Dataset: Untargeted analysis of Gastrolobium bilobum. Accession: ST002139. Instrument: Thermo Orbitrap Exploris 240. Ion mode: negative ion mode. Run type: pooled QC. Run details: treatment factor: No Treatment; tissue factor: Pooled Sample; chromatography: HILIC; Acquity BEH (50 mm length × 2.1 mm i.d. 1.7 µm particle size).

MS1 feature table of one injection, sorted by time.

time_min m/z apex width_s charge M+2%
3.40 68.996 8.5e4 14 - -
3.41 224.803 6.2e4 7 - -
3.41 174.002 5.7e4 12 - -
3.41 374.907 5.4e4 4 - -
3.41 316.948 2.0e5 17 - -
3.42 208.935 7.5e4 11 - -
3.42 91.024 4.4e4 5 - -
3.42 157.012 3.8e4 4 - -
3.43 93.008 4.0e5 10 - -
3.43 238.932 1.1e5 12 - -
3.44 240.929 4.4e4 11 - -
3.45 102.957 1.6e5 19 - -
3.46 164.836 1.6e5 15 - -
3.47 306.919 8.4e4 11 - -
3.47 240.871 5.4e4 10 - -
3.47 333.938 9.4e4 11 - -
3.47 323.909 6.0e4 8 - -
3.47 265.951 8.9e4 12 - -
3.47 126.905 3.8e4 8 - -
3.48 101.981 5.1e4 17 - -
3.48 91.000 2.7e5 2 - -
3.48 170.944 5.0e4 5 - -
3.49 160.842 3.9e5 17 - -
3.49 191.855 4.6e4 7 - -
3.49 391.897 3.4e4 4 - -
3.49 235.954 6.1e4 10 - -
3.49 227.057 4.1e4 1 - -
3.49 118.016 4.0e4 4 - -
3.49 96.020 3.7e4 12 - -
3.49 158.847 3.5e4 4 - -
3.49 181.947 5.5e4 9 - -
3.49 401.925 4.8e4 10 - -
3.49 210.931 4.1e4 6 - -
3.49 94.925 3.4e4 16 - -
3.50 162.839 4.0e5 19 - -
3.50 197.963 4.0e5 25 - -
3.50 68.002 9.7e4 4 - -
3.50 104.954 6.8e4 11 - -
3.50 134.035 3.4e4 6 - -
3.51 170.833 7.4e4 9 - -
3.51 172.831 5.2e4 5 - -
3.52 255.922 4.5e4 2 - -
3.52 133.014 9.3e4 14 - -
3.52 113.989 6.3e4 9 - -
3.52 168.836 5.8e4 5 - -
3.52 316.739 4.1e4 2 - -
3.52 121.039 3.5e4 3 - -
3.52 145.039 3.4e4 8 - -
3.53 264.935 4.8e4 5 - -
3.53 227.055 4.5e4 5 - -
3.53 100.934 3.5e5 2 - -
3.53 57.976 6.1e4 8 - -
3.54 219.015 3.5e4 4 - -
3.55 350.928 4.1e4 8 - -
3.55 100.934 5.1e5 1 - -
3.55 121.944 7.6e4 8 - -
3.56 92.928 5.4e4 6 - -
3.56 80.002 4.1e4 1 - -
3.56 144.923 5.4e5 3 - -
3.57 128.960 7.2e4 9 - -
3.57 162.893 3.3e4 7 - -
3.57 184.984 3.6e4 2 - -
3.59 194.906 9.1e4 8 - -
3.60 165.019 3.7e4 4 - -
3.60 93.008 2.9e5 2 - -
3.60 116.929 3.4e5 6 - -
3.61 68.002 1.0e5 2 - -
3.62 229.048 4.7e4 7 - -
3.63 93.008 3.1e5 4 - -
3.63 116.929 3.3e5 2 - -
3.66 203.082 5.1e5 2 - -
3.66 116.929 3.0e5 1 - -
3.66 351.867 3.5e4 3 - -
3.67 227.054 3.6e4 3 - -
3.67 120.032 2.1e5 2 - -
3.70 119.908 3.5e4 7 - -
3.72 120.032 1.7e5 3 - -
3.72 146.035 5.2e4 2 - -
3.72 79.018 4.0e4 2 - -
3.72 160.038 3.4e4 2 - -
3.74 63.993 3.4e4 19 - -
3.76 120.032 1.6e5 1 - -
3.76 93.021 1.4e5 1 - -
3.76 66.010 1.1e5 1 - -
3.76 68.002 9.5e4 1 - -
3.76 146.035 4.9e4 1 - -
3.76 79.018 3.4e4 2 - -
3.78 129.936 8.4e4 15 - -
